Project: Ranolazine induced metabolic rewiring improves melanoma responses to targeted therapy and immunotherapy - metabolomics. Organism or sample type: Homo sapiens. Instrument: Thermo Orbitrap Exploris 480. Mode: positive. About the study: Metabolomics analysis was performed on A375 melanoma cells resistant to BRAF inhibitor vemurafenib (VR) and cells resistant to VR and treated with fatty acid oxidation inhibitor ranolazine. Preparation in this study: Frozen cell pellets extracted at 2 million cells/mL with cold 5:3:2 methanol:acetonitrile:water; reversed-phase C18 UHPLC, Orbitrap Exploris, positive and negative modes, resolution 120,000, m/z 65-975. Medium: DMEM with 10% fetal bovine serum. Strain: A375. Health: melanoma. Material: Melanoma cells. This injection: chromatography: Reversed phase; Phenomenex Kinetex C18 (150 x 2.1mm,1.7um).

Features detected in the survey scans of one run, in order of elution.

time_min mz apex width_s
0.75 162.076 5.4e4 5
0.75 360.047 5.2e4 3
0.75 292.103 5.2e4 2
0.75 168.990 4.9e4 3
0.75 211.169 4.8e4 8
0.75 219.174 4.7e4 62
0.76 520.312 2.2e5 2
0.76 341.003 1.9e5 7
0.76 179.048 1.4e5 2
0.76 145.026 1.1e5 3
0.76 172.170 1.0e5 79
0.76 333.570 6.9e4 3
0.76 233.059 5.9e4 1
0.76 113.000 4.8e4 1
0.76 88.022 4.6e4 6
0.76 470.144 4.5e4 1
0.76 165.055 8.6e5 2
0.76 143.082 5.1e5 80
0.76 448.291 4.9e5 8
0.76 123.055 3.9e5 6
0.76 218.139 2.8e5 2
0.76 534.328 2.3e5 2
0.76 150.058 2.1e5 1
0.76 136.076 1.8e5 3
0.76 175.090 1.7e5 81
0.76 195.123 1.4e5 6
0.76 88.039 1.0e5 64
0.76 120.012 8.9e4 2
0.76 147.044 7.9e4 3
0.76 304.066 7.8e4 3
0.76 149.027 7.6e4 1
0.76 123.044 7.5e4 3
0.76 349.118 6.2e4 2
0.76 204.063 4.7e4 1
0.76 255.196 4.4e4 41
0.77 215.016 4.7e5 3
0.77 180.069 4.0e5 1
0.77 284.295 3.7e5 81
0.77 188.035 2.9e5 2
0.77 158.045 2.4e5 3
0.77 134.045 2.1e5 4
0.77 239.149 1.4e5 4
0.77 323.080 1.2e5 3
0.77 155.082 5.5e4 71
0.77 403.249 5.1e4 6
0.77 317.996 5.0e4 2
0.77 79.021 4.9e4 3
0.77 198.037 3.8e5 3
0.77 236.998 2.0e5 2
0.77 144.138 2.0e5 81
0.77 178.993 1.4e5 2
0.77 229.907 9.8e4 5
0.77 210.134 6.7e4 12
0.77 210.017 6.2e4 2
0.77 464.018 5.7e4 2
0.77 186.185 5.3e4 7
0.77 298.952 4.5e4 2
0.78 242.100 2.6e5 3
0.78 146.165 1.4e5 2
0.78 202.107 4.4e4 2
0.79 322.077 9.5e5 3
0.79 178.099 5.7e5 81
0.79 172.956 4.5e5 5
0.79 171.149 4.1e5 67
0.79 242.248 1.2e5 76
0.79 187.133 9.5e4 13
0.79 593.158 8.6e4 42
0.79 226.045 5.9e4 2
0.79 388.023 4.9e4 1
0.79 138.907 4.7e4 3
0.79 149.940 4.4e4 7
0.79 344.059 7.1e5 3
0.79 428.037 4.6e5 6
0.79 305.098 2.6e5 4
0.79 190.071 2.4e5 4
0.79 366.041 1.7e5 2
0.79 441.189 1.7e5 9
0.79 174.953 1.5e5 5
0.79 450.019 1.3e5 5
0.79 365.193 1.3e5 24
0.79 90.007 6.6e4 6
0.79 135.003 6.1e4 4
0.79 172.060 5.9e4 4
0.79 251.889 5.4e4 5
0.79 525.961 4.5e4 3
0.80 125.986 3.4e5 57
0.80 327.080 2.7e5 3
0.80 212.053 2.5e5 2
0.80 167.013 1.6e5 58
0.80 202.029 4.6e4 6
0.80 74.060 5.1e5 7
0.80 362.985 3.3e5 4
0.80 193.930 2.0e5 6
0.80 218.984 1.7e5 7
0.80 177.958 1.7e5 5
0.80 105.520 9.8e4 6
0.80 203.007 7.1e4 4
0.80 97.534 6.9e4 12
0.80 85.076 6.4e4 3
0.80 174.034 5.8e4 2
